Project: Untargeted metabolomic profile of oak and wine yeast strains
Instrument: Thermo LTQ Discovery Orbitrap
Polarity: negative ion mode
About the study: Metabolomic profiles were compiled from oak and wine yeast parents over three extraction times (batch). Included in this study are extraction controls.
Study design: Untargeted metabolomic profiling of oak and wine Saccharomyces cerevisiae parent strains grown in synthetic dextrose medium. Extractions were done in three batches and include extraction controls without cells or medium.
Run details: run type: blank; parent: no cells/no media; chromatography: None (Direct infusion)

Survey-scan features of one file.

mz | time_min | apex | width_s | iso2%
299.202 | 0.20 | 3.6e4 | 11 | -
216.923 | 0.20 | 3.2e4 | 3 | -
72.876 | 0.21 | 5.3e4 | 20 | -
139.008 | 0.21 | 3.1e4 | 4 | -
91.023 | 0.21 | 2.7e4 | 5 | -
655.912 | 0.22 | 2.4e5 | 5 | -
164.007 | 0.22 | 1.1e5 | 8 | -
164.071 | 0.22 | 5.1e4 | 2 | -
163.969 | 0.22 | 5.0e4 | 7 | -
656.152 | 0.22 | 4.6e5 | 4 | -
656.112 | 0.22 | 3.3e5 | 6 | -
655.829 | 0.22 | 2.3e5 | 11 | -
655.761 | 0.22 | 2.1e5 | 5 | -
164.020 | 0.22 | 1.3e5 | 7 | -
164.036 | 0.22 | 1.0e5 | 18 | -
163.995 | 0.22 | 9.0e4 | 11 | -
163.959 | 0.22 | 6.8e4 | 8 | -
655.563 | 0.22 | 6.7e4 | 4 | -
163.948 | 0.22 | 6.3e4 | 8 | -
656.007 | 0.23 | 4.8e5 | 3 | -
326.551 | 0.23 | 1.9e5 | 3 | -
164.016 | 0.23 | 1.0e5 | 9 | -
655.612 | 0.23 | 9.9e4 | 3 | -
163.963 | 0.23 | 6.7e4 | 3 | -
380.864 | 0.23 | 4.1e4 | 5 | -
656.375 | 0.24 | 4.1e5 | 4 | -
326.534 | 0.24 | 2.0e5 | 3 | -
225.008 | 0.24 | 6.1e4 | 17 | -
72.951 | 0.24 | 4.5e4 | 3 | -
139.036 | 0.24 | 3.6e4 | 3 | -
87.610 | 0.24 | 3.2e4 | 8 | -
420.856 | 0.24 | 2.5e4 | 4 | -
656.073 | 0.25 | 4.7e5 | 3 | -
656.122 | 0.25 | 3.1e5 | 6 | -
95.981 | 0.25 | 8.4e4 | 9 | -
156.945 | 0.25 | 4.0e4 | 4 | -
298.962 | 0.25 | 3.1e4 | 3 | -
127.949 | 0.25 | 2.2e4 | 3 | -
656.439 | 0.26 | 2.3e5 | 7 | -
164.081 | 0.26 | 1.3e5 | 2 | -
72.922 | 0.26 | 8.5e4 | 3 | -
72.932 | 0.26 | 4.4e4 | 9 | -
164.143 | 0.26 | 3.7e4 | 5 | -
656.250 | 0.26 | 3.7e5 | 3 | -
316.879 | 0.26 | 3.7e4 | 4 | -
183.026 | 0.26 | 3.6e4 | 11 | -
72.954 | 0.26 | 2.4e4 | 2 | -
655.987 | 0.27 | 5.2e5 | 6 | -
164.003 | 0.27 | 9.1e4 | 7 | -
72.881 | 0.27 | 7.5e4 | 3 | -
72.890 | 0.27 | 6.7e4 | 16 | -
72.880 | 0.27 | 6.5e4 | 7 | -
655.409 | 0.27 | 5.6e4 | 2 | -
326.527 | 0.28 | 1.5e5 | 3 | -
164.042 | 0.28 | 9.2e4 | 5 | -
72.892 | 0.28 | 6.0e4 | 14 | -
195.866 | 0.28 | 5.9e4 | 4 | -
352.226 | 0.28 | 3.7e4 | 4 | -
298.915 | 0.28 | 3.3e4 | 6 | -
655.905 | 0.29 | 3.5e5 | 4 | -
163.984 | 0.29 | 1.3e5 | 4 | -
163.953 | 0.29 | 4.1e4 | 11 | -
72.856 | 0.29 | 3.6e4 | 4 | -
81.636 | 0.29 | 2.5e4 | 4 | -
655.917 | 0.30 | 4.3e5 | 5 | -
655.704 | 0.30 | 2.5e5 | 2 | -
163.965 | 0.30 | 1.1e5 | 2 | -
655.497 | 0.30 | 8.5e4 | 2 | -
72.869 | 0.30 | 6.1e4 | 11 | -
163.934 | 0.30 | 6.0e4 | 4 | -
72.867 | 0.30 | 5.8e4 | 8 | -
72.865 | 0.30 | 4.8e4 | 3 | -
72.864 | 0.30 | 4.4e4 | 5 | -
72.858 | 0.30 | 3.2e4 | 4 | -
72.841 | 0.30 | 2.6e4 | 4 | -
76.964 | 0.30 | 2.4e4 | 4 | -
326.550 | 0.30 | 2.1e5 | 1 | -
163.999 | 0.30 | 9.0e4 | 9 | -
164.031 | 0.30 | 8.9e4 | 15 | -
72.920 | 0.30 | 5.1e4 | 10 | -
164.120 | 0.30 | 4.7e4 | 5 | -
78.967 | 0.30 | 3.7e4 | 4 | -
656.327 | 0.31 | 2.8e5 | 6 | -
164.057 | 0.31 | 6.8e4 | 6 | -
138.942 | 0.31 | 3.9e4 | 11 | -
419.356 | 0.31 | 3.5e4 | 4 | -
655.879 | 0.32 | 2.6e5 | 5 | -
655.957 | 0.32 | 2.2e5 | 3 | -
164.071 | 0.32 | 9.6e4 | 7 | -
72.885 | 0.32 | 6.8e4 | 5 | -
326.519 | 0.32 | 5.3e4 | 3 | -
655.611 | 0.33 | 1.5e5 | 5 | -
163.992 | 0.33 | 1.0e5 | 6 | -
163.987 | 0.33 | 8.0e4 | 11 | -
72.872 | 0.33 | 6.4e4 | 5 | -
163.927 | 0.33 | 6.1e4 | 9 | -
163.939 | 0.33 | 5.0e4 | 5 | -
72.870 | 0.33 | 4.8e4 | 4 | -
197.072 | 0.33 | 2.7e4 | 8 | -
655.943 | 0.34 | 4.1e5 | 4 | -
